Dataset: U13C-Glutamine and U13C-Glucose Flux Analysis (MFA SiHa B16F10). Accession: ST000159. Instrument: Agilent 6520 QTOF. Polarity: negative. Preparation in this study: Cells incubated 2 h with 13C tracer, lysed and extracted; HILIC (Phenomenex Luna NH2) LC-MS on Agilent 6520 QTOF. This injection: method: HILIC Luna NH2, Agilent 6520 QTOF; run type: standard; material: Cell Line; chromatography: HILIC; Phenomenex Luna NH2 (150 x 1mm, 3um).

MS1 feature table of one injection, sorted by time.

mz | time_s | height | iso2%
266.148 | 316 | 1.2e3 | -
396.864 | 316 | 8.1e2 | -
254.906 | 316 | 8.0e2 | -
234.926 | 316 | 7.4e2 | -
274.053 | 317 | 9.0e2 | -
407.157 | 317 | 8.6e2 | -
327.028 | 318 | 1.0e3 | -
335.898 | 318 | 7.7e2 | -
261.127 | 318 | 7.0e2 | -
175.162 | 319 | 7.1e2 | -
318.148 | 320 | 8.8e2 | -
354.851 | 321 | 7.5e2 | -
272.104 | 323 | 1.0e3 | -
356.996 | 323 | 7.9e2 | -
253.021 | 324 | 1.1e3 | -
284.266 | 324 | 9.6e2 | -
176.929 | 324 | 7.3e2 | -
310.899 | 325 | 7.3e2 | -
277.119 | 328 | 7.4e2 | -
274.058 | 328 | 7.3e2 | -
209.068 | 329 | 1.1e3 | -
466.166 | 329 | 7.2e2 | -
332.272 | 332 | 9.1e2 | -
254.959 | 335 | 8.5e2 | -
202.053 | 336 | 7.3e2 | -
272.100 | 337 | 7.9e2 | -
120.038 | 338 | 1.5e3 | -
288.907 | 339 | 9.2e2 | -
129.091 | 340 | 1.2e3 | -
61.989 | 340 | 9.8e2 | -
134.973 | 340 | 9.1e2 | -
225.081 | 340 | 7.2e2 | -
119.976 | 341 | 8.2e2 | -
176.928 | 342 | 7.7e2 | -
174.954 | 344 | 1.6e3 | -
465.161 | 344 | 1.6e3 | -
325.029 | 344 | 1.6e3 | -
386.816 | 344 | 7.9e2 | -
186.973 | 345 | 1.1e3 | -
174.059 | 346 | 1.3e3 | -
212.076 | 346 | 1.1e3 | -
337.059 | 346 | 9.9e2 | -
274.053 | 346 | 8.4e2 | -
263.006 | 347 | 1.1e3 | -
332.269 | 347 | 8.3e2 | -
353.137 | 348 | 7.2e2 | -
334.144 | 349 | 1.0e3 | -
345.094 | 349 | 9.9e2 | -
388.815 | 350 | 8.4e2 | -
409.236 | 350 | 7.5e2 | -
174.957 | 351 | 1.7e3 | -
209.070 | 351 | 8.3e2 | -
356.995 | 351 | 7.1e2 | -
288.911 | 352 | 8.4e2 | -
284.265 | 352 | 8.1e2 | -
291.102 | 352 | 7.2e2 | -
150.935 | 352 | 7.1e2 | -
337.897 | 353 | 9.0e2 | -
235.181 | 356 | 1.4e3 | -
254.955 | 359 | 7.7e2 | -
958.971 | 360 | 1.1e3 | -
335.901 | 360 | 8.3e2 | -
266.153 | 360 | 8.3e2 | -
443.131 | 361 | 1.6e3 | -
325.026 | 361 | 1.5e3 | -
292.891 | 361 | 1.5e3 | -
635.208 | 361 | 9.5e2 | -
176.982 | 363 | 1.3e3 | -
254.903 | 363 | 8.3e2 | -
305.073 | 364 | 7.4e2 | -
635.202 | 367 | 8.9e2 | -
209.065 | 368 | 1.1e3 | -
291.099 | 368 | 9.7e2 | -
261.057 | 369 | 1.1e3 | -
396.862 | 370 | 7.0e2 | -
120.037 | 372 | 1.5e3 | -
176.984 | 372 | 1.4e3 | -
393.290 | 372 | 7.4e2 | -
326.027 | 373 | 1.3e3 | -
248.042 | 373 | 7.1e2 | -
352.856 | 374 | 9.0e2 | -
327.026 | 374 | 7.9e2 | -
353.144 | 374 | 7.4e2 | -
209.070 | 376 | 1.0e3 | -
257.924 | 376 | 7.3e2 | -
407.158 | 377 | 8.3e2 | -
329.090 | 377 | 8.1e2 | -
958.964 | 378 | 7.3e2 | -
353.140 | 379 | 8.0e2 | -
727.991 | 379 | 7.6e2 | -
326.033 | 380 | 1.3e3 | -
253.018 | 381 | 1.1e3 | -
254.907 | 381 | 7.0e2 | -
940.001 | 382 | 8.0e2 | -
334.139 | 383 | 7.1e2 | -
312.907 | 383 | 7.1e2 | -
335.903 | 384 | 7.2e2 | -
134.972 | 385 | 9.0e2 | -
286.098 | 385 | 7.5e2 | -
310.902 | 385 | 7.1e2 | -
257.923 | 386 | 7.9e2 | -
225.079 | 386 | 7.8e2 | -
386.818 | 386 | 7.5e2 | -
442.136 | 387 | 1.2e3 | -
443.132 | 389 | 1.5e3 | -
274.052 | 390 | 9.4e2 | -
289.063 | 391 | 1.5e3 | -
327.027 | 392 | 8.2e2 | -
272.102 | 393 | 1.1e3 | -
286.101 | 393 | 9.9e2 | -
212.077 | 393 | 9.1e2 | -
393.290 | 394 | 7.4e2 | -
248.045 | 394 | 7.4e2 | -
212.074 | 395 | 9.5e2 | -
288.909 | 395 | 9.2e2 | -
600.235 | 395 | 7.2e2 | -
156.946 | 396 | 1.1e3 | -
254.904 | 397 | 1.0e3 | -
202.053 | 397 | 7.8e2 | -
409.241 | 399 | 8.5e2 | -
326.029 | 400 | 1.1e3 | -
138.019 | 400 | 7.5e2 | -
266.149 | 401 | 9.6e2 | -
176.928 | 402 | 9.1e2 | -
205.158 | 404 | 7.9e2 | -
286.103 | 405 | 9.8e2 | -
334.141 | 406 | 8.6e2 | -
186.973 | 407 | 9.3e2 | -
199.171 | 407 | 7.4e2 | -
352.859 | 407 | 7.1e2 | -
338.898 | 409 | 8.4e2 | -
312.905 | 410 | 8.0e2 | -
215.039 | 411 | 7.1e2 | -
155.948 | 412 | 1.0e3 | -
304.056 | 412 | 7.2e2 | -
997.014 | 414 | 1.5e3 | -
352.855 | 414 | 1.0e3 | -
958.970 | 414 | 9.6e2 | -
186.971 | 414 | 8.9e2 | -
254.961 | 414 | 7.5e2 | -
261.057 | 415 | 1.3e3 | -
358.877 | 416 | 7.4e2 | -
199.170 | 417 | 8.5e2 | -
233.923 | 417 | 8.5e2 | -
338.894 | 418 | 1.1e3 | -
393.287 | 418 | 7.1e2 | -
235.181 | 421 | 1.4e3 | -
332.269 | 421 | 1.2e3 | -
93.035 | 422 | 9.6e2 | -
234.924 | 422 | 7.2e2 | -
263.006 | 426 | 1.4e3 | -
291.100 | 426 | 8.4e2 | -
186.971 | 427 | 1.0e3 | -
290.061 | 427 | 7.3e2 | -
337.899 | 428 | 1.0e3 | -
254.907 | 428 | 9.0e2 | -
266.152 | 428 | 8.5e2 | -
284.267 | 428 | 8.1e2 | -
635.210 | 429 | 9.1e2 | -
396.864 | 429 | 9.0e2 | -
248.044 | 430 | 7.9e2 | -
326.031 | 432 | 1.1e3 | -
291.098 | 433 | 9.3e2 | -
276.101 | 433 | 8.3e2 | -
286.914 | 434 | 1.4e3 | -
274.055 | 434 | 9.2e2 | -
407.156 | 434 | 7.6e2 | -
334.143 | 435 | 7.9e2 | -
338.897 | 437 | 8.5e2 | -
329.090 | 437 | 7.8e2 | -
138.020 | 439 | 7.5e2 | -
199.171 | 439 | 7.2e2 | -
256.236 | 440 | 8.6e2 | -
327.029 | 440 | 8.1e2 | -
225.076 | 440 | 7.5e2 | -
353.141 | 440 | 7.1e2 | -
337.896 | 441 | 1.0e3 | -
212.075 | 442 | 1.1e3 | -
156.947 | 443 | 1.5e3 | -
176.982 | 444 | 1.7e3 | -
266.151 | 444 | 1.1e3 | -
288.912 | 445 | 7.8e2 | -
418.075 | 445 | 7.2e2 | -
318.146 | 446 | 1.0e3 | -
345.095 | 447 | 9.2e2 | -
173.077 | 447 | 7.5e2 | -
466.179 | 448 | 7.2e2 | -
119.976 | 449 | 7.9e2 | -
407.154 | 450 | 8.7e2 | -
94.981 | 450 | 8.4e2 | -
393.289 | 450 | 8.2e2 | -
335.901 | 451 | 1.3e3 | -
337.898 | 451 | 1.2e3 | -
261.055 | 451 | 8.8e2 | -
254.902 | 451 | 8.3e2 | -
319.144 | 451 | 7.4e2 | -
174.058 | 452 | 1.3e3 | -
727.993 | 452 | 7.8e2 | -
304.058 | 452 | 7.5e2 | -
310.900 | 453 | 8.7e2 | -
